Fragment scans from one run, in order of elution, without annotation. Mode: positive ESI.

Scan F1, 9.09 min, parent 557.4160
strong (>30%): 269.148 311.256
medium (5-30%): 270.153 282.275 312.256 365.244 555.438 557.409
weak (<5%): 341.251 360.244

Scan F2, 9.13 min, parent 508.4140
strong (>30%): 219.173 290.248
medium (5-30%): 220.174 291.247 508.412
weak (<5%): 203.144

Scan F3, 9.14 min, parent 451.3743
strong (>30%): 451.371
medium (5-30%): 191.140 215.179 229.160 394.241 414.296
weak (<5%): 158.080 187.037 346.234 367.255

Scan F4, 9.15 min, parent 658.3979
strong (>30%): 450.218 452.228 453.233
medium (5-30%): 246.184 451.219 454.233 455.234
weak (<5%): 247.185

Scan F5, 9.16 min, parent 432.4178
strong (>30%): 432.417
medium (5-30%): 137.083 208.172 361.331 362.333
weak (<5%): 209.173 220.168 360.252 360.325 362.298

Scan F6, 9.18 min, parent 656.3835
strong (>30%): 450.217 451.220 452.223
medium (5-30%): 246.184 453.227
weak (<5%): 247.187 454.231

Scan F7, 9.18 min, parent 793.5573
strong (>30%): 146.981 184.072 407.348
medium (5-30%): 185.077 408.348 743.465 749.507 778.537 782.568 783.572

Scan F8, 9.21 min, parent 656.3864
strong (>30%): 450.220 451.220 452.221
medium (5-30%): 246.182 394.230 451.171 453.221 454.215 653.495 654.490

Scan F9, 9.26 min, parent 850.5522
strong (>30%): 146.979 599.495 723.472 724.497 782.555 783.570
medium (5-30%): 184.074 577.519 600.494 782.430

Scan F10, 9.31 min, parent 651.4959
strong (>30%): 651.497
medium (5-30%): 264.267
weak (<5%): 360.245 373.175 373.207 452.227 453.226 454.235 649.462 649.499

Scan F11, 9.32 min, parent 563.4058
strong (>30%): 360.250
medium (5-30%): 161.096 231.172 314.232 361.251 494.281 533.398 534.417 561.423 563.411

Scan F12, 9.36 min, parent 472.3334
strong (>30%): 205.042 268.299
medium (5-30%): 169.064 170.074 187.030 206.046 207.038 217.041 269.300
weak (<5%): 171.076

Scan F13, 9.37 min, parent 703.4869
strong (>30%): 184.072 703.489
medium (5-30%): 146.981 224.085 321.142 423.329 503.318 603.407 701.509 701.550

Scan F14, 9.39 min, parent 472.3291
strong (>30%): 205.042 268.299
medium (5-30%): 169.066 170.076 171.076 187.030 207.040 217.038 269.302 397.266

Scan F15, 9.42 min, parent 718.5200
strong (>30%): 311.198 352.264 367.261
medium (5-30%): 184.072 189.132 246.184 312.205 353.260 368.259 715.454

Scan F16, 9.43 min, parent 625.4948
strong (>30%): 346.235 360.251 622.030 625.502
medium (5-30%): 234.185 269.153 540.000 560.500 623.031 623.462

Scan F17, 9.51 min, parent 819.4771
strong (>30%): 184.073 421.232
medium (5-30%): 146.983 321.143 422.234 645.485
weak (<5%): 185.077 423.235 646.481 769.481

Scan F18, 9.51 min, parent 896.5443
strong (>30%): 146.981 645.486 646.485 769.485 828.547 829.555
medium (5-30%): 563.217 623.499 770.476 830.551

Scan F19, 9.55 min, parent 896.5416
strong (>30%): 146.980 645.482 646.490 769.476 770.484 828.552 829.551
medium (5-30%): 623.503 647.489 771.483

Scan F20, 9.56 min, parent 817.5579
strong (>30%): 184.072 421.229
medium (5-30%): 146.981 185.075 422.231 452.233 645.485 769.476 804.552 806.563

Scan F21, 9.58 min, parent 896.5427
strong (>30%): 146.982 645.487 646.490 769.478 770.483 828.556 829.564
medium (5-30%): 647.468 647.492 830.558

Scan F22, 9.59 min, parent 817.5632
strong (>30%): 184.073 421.231
medium (5-30%): 146.979 185.075 422.235 452.232 645.486 646.489 769.480 806.571

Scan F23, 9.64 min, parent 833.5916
strong (>30%): 146.982 184.073 646.488
medium (5-30%): 624.511 645.483 647.493 770.483 771.489 829.553 830.561

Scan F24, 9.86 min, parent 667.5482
strong (>30%): 667.550
medium (5-30%): 665.537
weak (<5%): 269.154 311.297 439.205 441.206 495.268 496.264 497.284 664.552

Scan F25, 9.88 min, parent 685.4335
strong (>30%): 685.435
weak (<5%): 683.475

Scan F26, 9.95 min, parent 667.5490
strong (>30%): 667.544
weak (<5%): 283.271 311.281 394.233 440.203 450.224 496.279 665.486 665.524 665.560

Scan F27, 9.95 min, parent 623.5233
strong (>30%): 623.522
weak (<5%): 346.241 347.242 351.965 393.971 455.976 540.011 621.460 621.499 621.904

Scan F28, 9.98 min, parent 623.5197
strong (>30%): 623.519
weak (<5%): 346.239 415.986 475.985 477.983 540.010 558.008 621.509 621.551 621.932

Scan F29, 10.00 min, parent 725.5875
strong (>30%): 725.587
weak (<5%): 184.078 421.239 668.470 685.436 686.287 686.376 686.437 687.442 723.553

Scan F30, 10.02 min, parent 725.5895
strong (>30%): 725.589
weak (<5%): 146.982 184.069 283.259 285.263 685.356 685.422 686.418 723.546 723.584

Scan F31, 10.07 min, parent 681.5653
strong (>30%): 681.565
weak (<5%): 425.332 615.502 678.461 679.431 679.564

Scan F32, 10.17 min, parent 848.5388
strong (>30%): 146.981 597.485 721.481 780.557 781.559 782.560
medium (5-30%): 575.501 598.491 599.502 722.475

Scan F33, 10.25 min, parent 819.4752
strong (>30%): 184.073 421.231
medium (5-30%): 146.982 185.076 321.146 422.232
weak (<5%): 423.236 754.542

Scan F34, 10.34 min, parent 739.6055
strong (>30%): 739.608
medium (5-30%): 184.071
weak (<5%): 146.976 185.073 186.080 187.080 312.296 575.507 737.539 737.588

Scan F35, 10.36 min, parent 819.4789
strong (>30%): 184.072 421.232
medium (5-30%): 146.983 321.141 422.238
weak (<5%): 221.058 423.242

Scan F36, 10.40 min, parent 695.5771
strong (>30%): 695.576
medium (5-30%): 693.564
weak (<5%): 299.182 693.502

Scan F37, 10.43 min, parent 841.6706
strong (>30%): 841.674
medium (5-30%): 146.983 184.071 780.553
weak (<5%): 185.077 659.498 781.540 782.509 782.576 783.507

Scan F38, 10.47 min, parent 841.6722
strong (>30%): 841.676
medium (5-30%): 146.981 184.071
weak (<5%): 597.476 659.513 660.518 721.472 780.565 782.542 838.640

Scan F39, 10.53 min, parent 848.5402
strong (>30%): 146.982 597.482 721.478 780.553 781.556
medium (5-30%): 575.504 598.490 599.500 722.478 782.559

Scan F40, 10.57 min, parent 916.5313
strong (>30%): 146.981 597.485 721.487 780.547 781.563
medium (5-30%): 575.508 598.482 722.475 780.465 782.529

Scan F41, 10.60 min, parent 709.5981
strong (>30%): 709.596
medium (5-30%): 184.072
weak (<5%): 124.999 185.081 186.081 643.511 644.542 706.526 707.478 707.580

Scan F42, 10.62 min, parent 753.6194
strong (>30%): 184.073 753.620
medium (5-30%): 146.981 549.485 571.468
weak (<5%): 695.465

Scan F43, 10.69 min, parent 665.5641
strong (>30%): 665.568
medium (5-30%): 311.292 663.547
weak (<5%): 264.265 283.256 309.268 312.280 346.242 421.213 663.417

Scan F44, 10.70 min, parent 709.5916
strong (>30%): 709.591
weak (<5%): 184.072 185.079 285.192

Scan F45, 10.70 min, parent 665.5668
strong (>30%): 665.565
medium (5-30%): 311.294
weak (<5%): 231.172 264.269 312.285 346.241 421.235 552.407 663.479 663.553

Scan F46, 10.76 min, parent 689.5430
strong (>30%): 689.543
medium (5-30%): 686.620 687.685
weak (<5%): 186.122 271.151 275.118 421.212 687.426 687.601

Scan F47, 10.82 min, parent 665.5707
strong (>30%): 665.572
weak (<5%): 311.298 312.300 663.417 663.511 663.563

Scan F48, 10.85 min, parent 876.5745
strong (>30%): 146.981 625.509 749.521 750.511 808.579
medium (5-30%): 164.997 298.156 603.537 809.596 810.606

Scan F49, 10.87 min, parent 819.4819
strong (>30%): 421.234
medium (5-30%): 146.982 184.073 321.143 422.233
weak (<5%): 322.145 423.230

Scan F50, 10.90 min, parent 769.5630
strong (>30%): 184.073
medium (5-30%): 146.981 185.076 597.491 721.476 758.575 759.571 767.639
weak (<5%): 722.481 767.546

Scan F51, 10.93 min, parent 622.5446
strong (>30%): 622.546
medium (5-30%): 540.006
weak (<5%): 331.949 333.953 346.220 415.978 477.981 558.015 559.008 619.468

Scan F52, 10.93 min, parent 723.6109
strong (>30%): 723.608
medium (5-30%): 184.073
weak (<5%): 146.976 421.226 543.525 721.549 721.598

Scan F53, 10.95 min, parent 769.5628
strong (>30%): 184.072
medium (5-30%): 146.982 185.072 597.484 721.481 758.568 759.573 767.571 767.637
weak (<5%): 722.467

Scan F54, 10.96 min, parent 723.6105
strong (>30%): 723.611
weak (<5%): 146.986 184.050 184.074 657.607 721.602

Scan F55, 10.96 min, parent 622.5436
strong (>30%): 622.542
medium (5-30%): 346.202 413.976 540.016
weak (<5%): 346.246 395.967 456.004 477.993 539.946 619.402

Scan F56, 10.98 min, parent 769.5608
strong (>30%): 184.072
medium (5-30%): 146.981 597.484 721.479 758.566 767.625
weak (<5%): 185.077 722.479 759.592

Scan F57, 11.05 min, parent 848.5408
strong (>30%): 146.982 597.484 721.481 780.554 781.554
medium (5-30%): 575.505 576.511 598.488 722.486 782.562

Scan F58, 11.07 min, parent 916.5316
strong (>30%): 146.981 597.487 721.479 780.550 781.557
medium (5-30%): 575.499 597.421 598.495 722.490 782.569

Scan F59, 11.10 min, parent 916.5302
strong (>30%): 146.982 597.486 721.475 780.556 781.560
medium (5-30%): 575.509 598.489 722.486 723.495 782.567

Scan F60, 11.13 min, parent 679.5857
strong (>30%): 679.581
medium (5-30%): 360.237
weak (<5%): 311.289 366.165 410.229 421.225 597.457 677.450 677.590 677.636

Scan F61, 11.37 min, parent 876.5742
strong (>30%): 146.982 625.510 749.508 808.586 809.586 810.595
medium (5-30%): 298.163 603.546 626.480 750.513

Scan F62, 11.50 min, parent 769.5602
strong (>30%): 184.073
medium (5-30%): 146.981 185.078 597.482 721.480 758.569
weak (<5%): 583.474 722.481 759.572 766.542

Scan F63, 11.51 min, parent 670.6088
strong (>30%): 670.604
medium (5-30%): 271.189 272.254 311.286 312.297 394.236 395.237
weak (<5%): 185.085 228.119 667.623

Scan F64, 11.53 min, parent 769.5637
strong (>30%): 184.071
medium (5-30%): 146.980 185.074 597.482 721.462 722.477 758.565 759.577

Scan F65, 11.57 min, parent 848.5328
strong (>30%): 146.980 597.481 598.483 721.476 780.545 781.549
medium (5-30%): 575.498 722.478 723.483 782.560

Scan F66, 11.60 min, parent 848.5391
strong (>30%): 146.981 597.483 721.475 780.551 781.554
medium (5-30%): 575.500 576.508 598.485 722.478 782.563

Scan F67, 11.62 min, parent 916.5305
strong (>30%): 146.981 597.481 721.485 780.547 781.551
medium (5-30%): 575.489 576.509 598.489 722.481 782.572

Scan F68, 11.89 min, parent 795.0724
strong (>30%): 146.983 184.075 780.556 781.562
medium (5-30%): 597.489 598.486 721.482 722.485 749.515 782.569

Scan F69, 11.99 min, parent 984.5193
strong (>30%): 146.984 780.550 781.552
medium (5-30%): 597.464 598.493 721.471 722.483 723.465 782.502 782.557

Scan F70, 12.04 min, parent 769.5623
strong (>30%): 184.072
medium (5-30%): 146.980 185.076 597.477 721.471 758.567 759.568
weak (<5%): 722.488

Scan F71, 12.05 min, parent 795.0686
strong (>30%): 146.982 184.072 780.545
medium (5-30%): 597.483 621.489 625.508 721.450 721.475 749.508 781.546

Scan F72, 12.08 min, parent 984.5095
strong (>30%): 146.984 780.545 781.558
medium (5-30%): 184.078 575.498 597.495 598.488 721.475 722.479 782.549

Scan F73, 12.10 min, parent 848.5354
strong (>30%): 146.981 597.483 721.474 780.550 781.554
medium (5-30%): 575.502 598.487 722.479 723.485 782.557

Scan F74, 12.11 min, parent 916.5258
strong (>30%): 146.981 597.479 721.479 780.553 781.548
medium (5-30%): 575.496 576.509 598.480 722.476 782.555

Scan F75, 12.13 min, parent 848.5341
strong (>30%): 146.981 597.483 721.476 780.546 781.551
medium (5-30%): 575.502 576.503 598.484 722.484 782.558

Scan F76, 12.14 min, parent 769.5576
strong (>30%): 184.072
medium (5-30%): 146.981 185.077 597.480 721.474 758.565 759.565
weak (<5%): 598.482 722.478

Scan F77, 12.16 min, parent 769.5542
strong (>30%): 184.072
medium (5-30%): 146.980 185.074 597.483 721.474 758.565 759.564
weak (<5%): 722.468

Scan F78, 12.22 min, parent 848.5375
strong (>30%): 146.981 597.482 721.476 780.547 781.552
medium (5-30%): 575.502 598.485 722.480 723.481 782.559

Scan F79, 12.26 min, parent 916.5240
strong (>30%): 146.981 597.482 721.472 780.548 781.550
medium (5-30%): 575.498 598.488 599.495 722.478 782.555

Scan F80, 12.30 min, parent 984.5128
strong (>30%): 146.981 721.474 780.547 781.553
medium (5-30%): 226.943 575.501 597.482 598.478 722.484 782.560

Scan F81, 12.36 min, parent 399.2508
strong (>30%): 337.203
medium (5-30%): 163.014 184.077 311.291 319.190 320.191 331.216 338.205 339.215 355.212

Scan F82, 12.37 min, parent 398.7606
strong (>30%): 337.203
medium (5-30%): 125.000 163.016 184.070 319.193 331.214 338.206 355.209 360.221
weak (<5%): 339.218

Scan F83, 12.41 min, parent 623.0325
strong (>30%): 475.992 477.988 540.006 558.015 623.029
medium (5-30%): 331.948 351.955 393.964 413.977 455.990

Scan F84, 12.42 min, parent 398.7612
strong (>30%): 337.203
medium (5-30%): 124.998 163.015 184.073 319.193 331.214 338.207 339.212 355.213
weak (<5%): 360.220

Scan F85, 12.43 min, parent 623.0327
strong (>30%): 477.991 540.003 623.031
medium (5-30%): 331.950 393.970 413.974 455.985 475.992 541.003 558.010

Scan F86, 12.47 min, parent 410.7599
strong (>30%): 163.016 337.204 343.191
medium (5-30%): 124.998 184.075 319.188 338.213 339.212 355.211 361.206

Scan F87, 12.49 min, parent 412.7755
strong (>30%): 337.206 343.199
medium (5-30%): 163.016 184.077 258.038 319.195 338.211 339.215 355.219 361.207

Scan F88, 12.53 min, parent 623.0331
strong (>30%): 477.988 540.007 558.018 623.031
medium (5-30%): 393.969 413.972 415.971 455.988 475.994 541.010

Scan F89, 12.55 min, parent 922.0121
strong (>30%): 922.014
medium (5-30%): 301.150 644.015
weak (<5%): 297.236 301.104 302.148 576.296 622.032 789.995 903.021

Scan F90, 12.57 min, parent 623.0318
strong (>30%): 477.991 540.006 558.016 623.033
medium (5-30%): 393.971 413.972 415.973 455.988 475.991 541.008

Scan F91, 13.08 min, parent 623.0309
strong (>30%): 477.989 540.005 558.018 623.032
medium (5-30%): 331.952 393.970 413.976 415.972 455.988 475.994

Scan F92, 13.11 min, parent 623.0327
strong (>30%): 477.988 540.007 558.015 623.032
medium (5-30%): 393.971 413.976 415.973 455.987 475.992 541.008

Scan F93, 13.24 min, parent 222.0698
strong (>30%): 149.022
medium (5-30%): 121.028 125.014 141.070 142.078 150.031 152.066 169.068 170.071 177.033

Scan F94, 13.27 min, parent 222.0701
strong (>30%): 142.078 149.023
medium (5-30%): 121.028 125.018 141.071 150.026 162.021 169.070 170.071 177.047

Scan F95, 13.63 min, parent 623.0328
strong (>30%): 477.990 540.005 558.016 623.032
medium (5-30%): 393.970 413.978 415.970 455.988 475.993 541.009

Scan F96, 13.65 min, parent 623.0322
strong (>30%): 477.988 540.006 558.018 623.034
medium (5-30%): 331.953 393.969 413.977 415.971 455.989 475.994

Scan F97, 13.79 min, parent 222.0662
strong (>30%): 142.074 149.023
medium (5-30%): 121.027 125.016 141.063 152.067 169.068 170.070 177.048 179.044

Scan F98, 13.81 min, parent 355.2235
strong (>30%): 149.024
medium (5-30%): 98.984 150.029 199.075 216.915 216.976 263.080 283.269
weak (<5%): 121.043

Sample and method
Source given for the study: animalia
Acquired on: maXis
Preparation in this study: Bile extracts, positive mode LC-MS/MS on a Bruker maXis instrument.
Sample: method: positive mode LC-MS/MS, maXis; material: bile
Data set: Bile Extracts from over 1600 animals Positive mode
